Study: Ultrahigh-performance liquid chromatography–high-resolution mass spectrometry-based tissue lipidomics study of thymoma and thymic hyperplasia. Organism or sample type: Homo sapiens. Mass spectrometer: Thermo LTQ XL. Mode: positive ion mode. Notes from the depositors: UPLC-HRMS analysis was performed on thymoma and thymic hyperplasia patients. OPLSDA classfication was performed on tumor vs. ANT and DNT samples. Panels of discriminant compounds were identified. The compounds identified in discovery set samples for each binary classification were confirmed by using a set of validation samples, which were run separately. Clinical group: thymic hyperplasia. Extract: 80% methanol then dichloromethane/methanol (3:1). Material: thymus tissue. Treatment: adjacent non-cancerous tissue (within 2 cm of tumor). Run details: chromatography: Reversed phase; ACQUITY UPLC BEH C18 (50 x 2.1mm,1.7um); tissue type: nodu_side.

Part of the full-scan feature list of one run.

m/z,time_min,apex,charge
315.347,16.41,3.4e3,-
224.956,16.41,3.3e3,-
116.081,16.41,2.9e3,-
901.721,16.43,4.9e4,1
1068.345,16.43,4.2e4,1
917.695,16.43,2.1e4,1
102.980,16.43,1.9e4,-
897.721,16.43,1.1e4,1
1096.375,16.43,1.1e4,-
224.195,16.43,8.7e3,2
879.739,16.43,5.3e3,-
224.446,16.43,4.8e3,-
618.079,16.43,4.3e3,-
231.203,16.43,3.6e3,-
217.942,16.43,3.3e3,-
166.086,16.43,3.2e3,-
937.793,16.43,3.0e3,-
875.707,16.44,4.1e4,1
196.848,16.44,1.6e4,-
953.833,16.44,1.3e4,1
897.837,16.44,8.6e3,1
794.924,16.44,6.5e3,-
217.691,16.44,6.2e3,-
938.813,16.44,6.0e3,-
706.705,16.44,6.0e3,-
198.728,16.44,5.8e3,-
908.767,16.44,5.6e3,-
897.682,16.44,5.6e3,1
724.717,16.44,5.2e3,-
981.862,16.44,4.8e3,-
925.856,16.44,4.5e3,-
940.789,16.44,3.1e3,1
174.127,16.44,2.9e3,-
897.809,16.46,1.5e4,-
196.851,16.46,1.2e4,-
924.838,16.46,1.2e4,1
871.723,16.46,1.1e4,-
100.089,16.46,9.5e3,-
738.731,16.46,3.2e3,-
974.813,16.47,3.1e4,1
898.827,16.47,1.3e4,1
891.680,16.47,1.3e4,1
870.706,16.47,1.3e4,1
144.065,16.47,5.1e3,-
973.803,16.47,5.0e3,-
914.777,16.47,4.6e3,1
167.154,16.47,3.3e3,-
359.010,16.47,3.2e3,-
754.690,16.49,4.1e4,1
980.861,16.49,5.5e3,-
996.326,16.49,3.9e3,-
712.679,16.49,3.4e3,-
244.190,16.49,3.1e3,-
700.625,16.49,2.8e3,-
116.143,16.51,5.9e4,-
104.106,16.51,2.9e4,-
818.744,16.51,4.5e3,-
824.823,16.51,3.5e3,-
738.694,16.51,3.5e3,-
1000.829,16.51,3.3e3,-
785.662,16.51,3.3e3,-
1054.290,16.51,3.2e3,-
823.821,16.51,3.1e3,-
804.777,16.52,1.6e4,1
849.836,16.52,8.9e3,1
778.762,16.52,6.4e3,1
352.247,16.52,5.6e3,-
432.236,16.52,4.0e3,-
307.054,16.52,3.6e3,-
268.076,16.54,3.2e3,-
105.424,16.55,8.5e3,-
837.691,16.55,3.0e3,-
102.128,16.57,7.7e3,-
943.711,16.57,5.6e3,1
171.185,16.57,5.4e3,-
596.595,16.57,4.3e3,-
954.758,16.57,3.8e3,-
660.638,16.57,3.5e3,-
275.277,16.57,2.9e3,-
111.055,16.57,2.9e3,-
102.533,16.59,5.2e4,-
102.645,16.59,3.1e4,-
105.648,16.59,2.5e4,-
927.738,16.59,1.4e4,1
105.759,16.59,1.3e4,-
102.129,16.59,4.6e3,-
811.676,16.59,4.6e3,-
752.746,16.59,3.9e3,-
338.341,16.59,3.9e3,-
708.720,16.59,3.3e3,-
250.971,16.61,3.8e3,-
1143.364,16.62,1.8e4,1
1117.883,16.62,1.3e4,1
142.041,16.62,1.0e4,-
799.677,16.62,4.8e3,-
925.777,16.62,4.8e3,-
862.788,16.62,3.9e3,-
1142.363,16.64,1.6e4,-
825.691,16.64,1.3e4,1
1171.396,16.64,4.7e3,1
